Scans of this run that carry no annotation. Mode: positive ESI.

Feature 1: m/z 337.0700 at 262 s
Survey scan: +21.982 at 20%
337.0712 | 4; 292.0450 | 4; 206.0204 | 8
188.0111 | 100; 144.0195 | 7; 142.0044 | 10
118.9521 | 5; 112.0103 | 5; 110.9775 | 4
109.9907 | 4; 103.9261 | 7; 102.9556 | 21
81.9982 | 12; 56.9663 | 14

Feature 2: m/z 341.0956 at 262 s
341.1006 | 22; 258.9727 | 16; 244.0438 | 11
214.9607 | 100; 206.0325 | 11; 199.0603 | 11
196.9503 | 16; 192.0037 | 27; 188.0111 | 87
167.0262 | 22; 165.9871 | 11; 142.0044 | 11
133.0303 | 11; 123.9185 | 11; 119.9213 | 11
110.9804 | 11; 109.9922 | 11; 106.9478 | 11
102.9570 | 11; 100.9448 | 11; 60.9597 | 11
56.9652 | 16

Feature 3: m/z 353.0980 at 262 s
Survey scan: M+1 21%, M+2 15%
346.0108 | 9; 335.0874 | 9; 312.0733 | 15
222.0507 | 9; 204.0442 | 100; 198.9830 | 12
188.0150 | 98; 186.0277 | 24; 176.0446 | 9
162.0330 | 9; 160.0445 | 12; 147.0151 | 12
142.0094 | 9; 118.9521 | 6; 114.0378 | 6
112.0073 | 9; 102.9541 | 12; 83.9788 | 6
81.9995 | 9; 72.9569 | 6; 67.9861 | 6
56.9684 | 12

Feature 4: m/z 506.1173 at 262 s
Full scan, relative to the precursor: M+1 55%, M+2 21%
506.1147 | 100; 488.1605 | 6; 357.0403 | 5
330.0845 | 2; 323.3251 | 2; 316.9933 | 2
291.9633 | 2; 284.0500 | 2; 274.0215 | 2
244.0877 | 3; 238.2735 | 2; 229.2812 | 2
222.0381 | 2; 206.0244 | 3; 204.0382 | 6
198.9830 | 3; 188.0188 | 5; 178.0586 | 2
165.1607 | 2; 163.1548 | 2; 157.0134 | 2
147.0202 | 2

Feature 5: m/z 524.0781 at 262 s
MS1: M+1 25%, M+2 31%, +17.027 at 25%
524.0778 | 100; 506.1147 | 26; 434.8881 | 1
403.0016 | 1; 395.9989 | 1; 393.0260 | 3
390.4197 | 1; 384.0205 | 1; 375.0785 | 4
364.0612 | 3; 359.0560 | 1; 357.0376 | 1
345.9820 | 1; 341.0954 | 1; 291.9681 | 1
276.0492 | 1; 262.9366 | 1; 210.1356 | 1
190.9128 | 1; 166.0215 | 1; 156.0024 | 1
111.0471 | 1

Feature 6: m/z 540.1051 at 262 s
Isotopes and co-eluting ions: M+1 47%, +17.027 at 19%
540.1016 | 100; 524.0778 | 27; 506.1147 | 6
420.0898 | 6; 381.0930 | 6; 323.1356 | 3
303.0846 | 3; 285.0527 | 3; 284.0736 | 3
283.0182 | 3; 282.0662 | 3; 274.1564 | 3
246.9504 | 3; 240.9885 | 3; 171.0735 | 3
149.1871 | 3; 139.1236 | 3; 117.0773 | 3
108.1210 | 3; 102.0563 | 3; 93.9947 | 3
41.9268 | 3

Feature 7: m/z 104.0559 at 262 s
60.0839 | 100; 59.0751 | 8; 58.0684 | 67
45.0363 | 29; 44.0515 | 30

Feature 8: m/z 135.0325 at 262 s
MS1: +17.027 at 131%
104.1110 | 32; 89.1217 | 19; 79.0049 | 3
78.0373 | 3; 74.0002 | 6; 72.9905 | 6
63.0076 | 15; 60.9926 | 3; 60.0806 | 56
59.0718 | 6; 58.0662 | 100; 56.0504 | 6
53.0396 | 6; 48.9921 | 3; 46.9770 | 12
46.0731 | 29; 45.0580 | 51; 44.0506 | 51
43.0536 | 9; 42.0488 | 3; 41.0361 | 3
40.0269 | 3

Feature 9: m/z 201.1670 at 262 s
155.0525 | 26; 142.0915 | 21; 141.0381 | 10
128.9689 | 10; 120.0798 | 16; 119.0763 | 16
100.9533 | 5; 100.0769 | 79; 98.9791 | 100
97.0521 | 5; 92.0617 | 5; 87.9383 | 10
83.0515 | 57; 77.9442 | 5; 74.9559 | 10
72.0475 | 10; 60.0414 | 10; 59.9315 | 10
56.9663 | 5; 55.9915 | 5; 54.9885 | 10
46.0626 | 5

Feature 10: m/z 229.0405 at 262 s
188.0092 | 8; 146.9214 | 5; 142.0027 | 28
118.9491 | 28; 115.9880 | 5; 109.9937 | 5
103.9246 | 36; 102.9556 | 5; 100.9392 | 6
98.9609 | 10; 93.9974 | 43; 87.9290 | 3
86.9592 | 15; 84.9617 | 5; 83.9762 | 5
81.9982 | 100; 79.9835 | 6; 72.9605 | 3
71.9521 | 9; 70.0691 | 8; 56.9663 | 54
54.9885 | 5

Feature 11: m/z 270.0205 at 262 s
206.0244 | 11; 188.0092 | 85; 144.0195 | 11
142.9740 | 7; 142.0027 | 52; 119.9567 | 7
118.9506 | 26; 115.9865 | 14; 112.0103 | 22
109.9937 | 28; 104.1095 | 59; 103.9246 | 17
102.9556 | 40; 100.9406 | 7; 93.9960 | 14
86.9592 | 5; 83.9775 | 7; 81.9982 | 100
79.9822 | 9; 72.9617 | 5; 71.9521 | 18
56.9652 | 60

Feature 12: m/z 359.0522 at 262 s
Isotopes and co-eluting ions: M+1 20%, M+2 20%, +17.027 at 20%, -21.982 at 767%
359.0533 | 100; 301.1646 | 16; 299.1486 | 16
257.9786 | 32; 256.9818 | 24; 240.9951 | 16
189.0145 | 8; 188.0131 | 32; 183.0818 | 8
181.9976 | 16; 172.9499 | 8; 170.0494 | 24
164.0338 | 8; 153.0205 | 8; 142.0078 | 8
126.9563 | 16; 119.9213 | 16; 118.9460 | 8
104.1110 | 24; 98.9805 | 24; 81.9970 | 24
56.9674 | 16

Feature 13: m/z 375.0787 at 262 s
375.0839 | 100; 359.0560 | 31; 328.0247 | 31
274.0284 | 31; 271.9734 | 31; 256.9818 | 46
246.0061 | 15; 243.9691 | 31; 240.9754 | 15
228.0041 | 31; 226.0094 | 15; 221.0612 | 15
214.9607 | 31; 212.9851 | 15; 210.0032 | 15
202.9536 | 15; 196.0244 | 15; 188.0054 | 15
186.9739 | 31; 164.0356 | 15; 148.9349 | 15
98.9791 | 46

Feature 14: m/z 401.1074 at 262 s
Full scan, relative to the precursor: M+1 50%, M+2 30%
401.1051 | 100; 375.0785 | 30; 360.0607 | 30
341.0902 | 85; 288.0240 | 30; 274.9854 | 30
270.0601 | 46; 260.0142 | 30; 254.0592 | 15
250.2676 | 15; 223.0423 | 15; 216.0149 | 15
214.9525 | 15; 202.0057 | 15; 192.0037 | 15
187.2084 | 15; 186.9470 | 15; 150.0587 | 15
145.0958 | 15; 129.1445 | 15; 54.0536 | 15
44.9025 | 15

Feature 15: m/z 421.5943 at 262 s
380.0457 | 60; 362.0261 | 100; 356.0505 | 100
354.4109 | 20; 347.0677 | 80; 343.9956 | 20
339.0764 | 40; 335.3988 | 20; 332.9556 | 20
291.0203 | 20; 282.0096 | 20; 275.9861 | 20
273.0313 | 20; 272.0360 | 20; 270.9800 | 20
269.9608 | 20; 256.9684 | 20; 231.0103 | 20
216.7819 | 20; 195.1026 | 20; 188.0073 | 20
184.0472 | 20

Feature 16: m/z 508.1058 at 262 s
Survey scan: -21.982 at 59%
508.1085 | 100; 490.1404 | 27; 479.2680 | 7
463.0580 | 7; 430.1590 | 7; 428.4410 | 7
383.9323 | 7; 377.2318 | 7; 377.0216 | 7
374.1944 | 7; 366.0536 | 7; 359.0533 | 27
358.0235 | 7; 356.0425 | 14; 350.0168 | 7
347.0677 | 7; 343.0735 | 7; 328.9926 | 7
182.1911 | 7; 105.9936 | 7; 82.1141 | 7
60.0501 | 7

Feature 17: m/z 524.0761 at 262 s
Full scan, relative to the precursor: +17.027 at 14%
524.0714 | 100; 508.1053 | 5; 506.1273 | 16
395.7612 | 2; 393.0204 | 2; 388.0381 | 2
386.0032 | 2; 385.0705 | 2; 375.0866 | 5
362.0528 | 2; 359.0454 | 4; 325.9180 | 2
319.9578 | 2; 307.2164 | 2; 282.0992 | 2
247.1271 | 2; 214.0797 | 2; 191.9784 | 2
172.0473 | 2; 132.0837 | 2; 117.0226 | 2
45.9501 | 2

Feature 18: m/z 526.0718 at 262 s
526.0777 | 100; 524.5670 | 20; 524.0811 | 62
508.1148 | 40; 506.1210 | 30; 452.2468 | 10
432.5320 | 10; 423.1370 | 10; 415.0411 | 10
377.1362 | 10; 369.2495 | 10; 361.0534 | 10
356.0399 | 10; 346.0186 | 10; 328.2360 | 10
218.1061 | 10; 210.0521 | 10; 194.0362 | 10
148.1316 | 10; 137.9046 | 10; 114.0408 | 10
104.0364 | 10

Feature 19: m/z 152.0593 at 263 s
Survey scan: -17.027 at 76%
135.0366 | 3; 106.0546 | 4; 102.0607 | 3
89.0264 | 7; 74.0269 | 6; 63.0077 | 100
61.0113 | 10; 56.0525 | 70

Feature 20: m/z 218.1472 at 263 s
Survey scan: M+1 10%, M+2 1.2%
85.0318 | 100; 60.0829 | 3

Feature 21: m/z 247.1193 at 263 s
85.0305 | 100; 70.0669 | 3

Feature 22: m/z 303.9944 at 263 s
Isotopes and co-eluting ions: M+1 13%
286.0625 | 80; 211.9673 | 40; 202.9399 | 100
188.0114 | 40; 184.9504 | 60; 182.9414 | 20
181.9543 | 40; 176.0038 | 20; 172.9501 | 40
170.0533 | 20; 156.9520 | 40; 154.9373 | 80
154.0150 | 20; 146.0490 | 20; 143.0112 | 20
142.0113 | 20; 138.0880 | 20; 119.9307 | 20
113.0645 | 40; 104.9963 | 20; 102.9543 | 40
83.9763 | 40

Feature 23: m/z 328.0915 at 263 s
286.0435 | 6; 270.9781 | 16; 232.9714 | 6
214.9631 | 100; 208.0327 | 6; 206.0227 | 6
198.9675 | 11; 197.0196 | 11; 188.0153 | 33
183.0060 | 6; 179.0071 | 11; 154.9408 | 6
152.0782 | 8; 150.0675 | 6; 132.1066 | 6
104.0566 | 6; 102.9543 | 6; 98.9793 | 11
86.0991 | 6; 61.0102 | 6

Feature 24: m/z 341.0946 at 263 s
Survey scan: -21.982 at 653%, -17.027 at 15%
258.9754 | 22; 252.0453 | 9; 242.0088 | 9
238.0635 | 9; 214.9651 | 100; 209.9974 | 9
196.9506 | 22; 192.0098 | 22; 190.0092 | 4
179.0240 | 4; 178.0288 | 4; 172.9557 | 4
171.1326 | 4; 167.0228 | 13; 154.9390 | 9
150.0555 | 9; 145.9998 | 4; 132.1001 | 9
106.9480 | 9; 102.9543 | 4; 98.9793 | 17
95.1113 | 4

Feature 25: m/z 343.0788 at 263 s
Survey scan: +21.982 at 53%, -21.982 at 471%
302.1634 | 48; 301.1602 | 24; 285.1315 | 24
260.9672 | 36; 241.9935 | 48; 240.9976 | 24
214.9569 | 36; 184.1028 | 12; 172.9501 | 48
172.0402 | 12; 171.0554 | 48; 170.0551 | 100
154.9408 | 12; 153.0277 | 24; 142.0348 | 12
140.0453 | 12; 128.0467 | 12; 110.0749 | 12
102.9728 | 24; 98.9765 | 60; 86.0952 | 24
56.9674 | 12

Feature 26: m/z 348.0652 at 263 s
285.9983 | 100; 230.0739 | 100; 228.0193 | 100
202.9720 | 100; 200.9866 | 50; 198.9912 | 50
195.9991 | 50; 188.0114 | 100; 178.9958 | 50
172.9501 | 100; 171.0499 | 50; 170.0588 | 50
165.9041 | 50; 156.9890 | 50; 136.0691 | 100
133.0305 | 50; 130.0342 | 50; 114.9326 | 50
111.0384 | 50; 98.9863 | 100; 86.0952 | 50
49.0345 | 50

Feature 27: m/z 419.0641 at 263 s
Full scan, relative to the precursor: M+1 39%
401.1086 | 100; 359.1764 | 33; 359.0565 | 50
357.0647 | 33; 332.0540 | 33; 288.0269 | 33
285.9888 | 33; 239.9733 | 17; 228.0384 | 17
225.9887 | 17; 188.9607 | 17; 176.1306 | 17
173.1350 | 17; 150.0589 | 17; 149.0329 | 17
140.0187 | 17; 124.9801 | 17; 98.9709 | 17
88.9203 | 17; 85.1018 | 33; 71.0858 | 33
54.9220 | 17

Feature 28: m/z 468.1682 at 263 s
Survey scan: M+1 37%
377.0385 | 14; 346.0165 | 7; 338.0400 | 7
337.0614 | 100; 320.0513 | 7; 319.1092 | 21
304.0008 | 14; 303.1414 | 14; 301.1529 | 7
292.0574 | 7; 291.9325 | 7; 289.0558 | 7
280.1792 | 7; 275.0674 | 7; 263.8242 | 7
260.0440 | 7; 236.0662 | 7; 188.0134 | 14
182.0870 | 7; 150.0658 | 7; 108.8882 | 7
102.9557 | 7

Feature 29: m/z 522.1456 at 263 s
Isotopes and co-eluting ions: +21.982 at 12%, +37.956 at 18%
522.1533 | 100; 402.1112 | 3; 401.0860 | 3
400.1353 | 3; 395.0324 | 3; 385.9541 | 3
374.0346 | 3; 373.0540 | 3; 372.1778 | 3
366.3930 | 3; 364.0671 | 3; 358.2714 | 3
337.1337 | 3; 313.0950 | 3; 258.1596 | 3
217.9259 | 3; 202.8478 | 3; 188.0153 | 3
184.0341 | 3; 149.0243 | 3; 132.1033 | 3
85.9740 | 3

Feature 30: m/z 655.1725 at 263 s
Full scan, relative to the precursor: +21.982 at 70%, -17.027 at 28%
655.1806 | 20; 608.5050 | 40; 595.0906 | 20
570.1456 | 20; 560.4722 | 20; 555.3799 | 20
542.1031 | 20; 524.1334 | 60; 523.6894 | 20
522.1564 | 40; 506.1186 | 100; 504.5390 | 20
502.1176 | 20; 490.1256 | 20; 484.1917 | 17
482.9771 | 17; 482.0232 | 17; 481.2244 | 17
478.7120 | 20; 475.3050 | 20; 377.8413 | 20
85.9192 | 20

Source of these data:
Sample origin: Homo sapiens
Mass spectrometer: ABI Sciex 6600 TripleTOF
Material: breast cancer cells
Strain: MCF-7
Genotype: YEATS9 knockdown
Sample: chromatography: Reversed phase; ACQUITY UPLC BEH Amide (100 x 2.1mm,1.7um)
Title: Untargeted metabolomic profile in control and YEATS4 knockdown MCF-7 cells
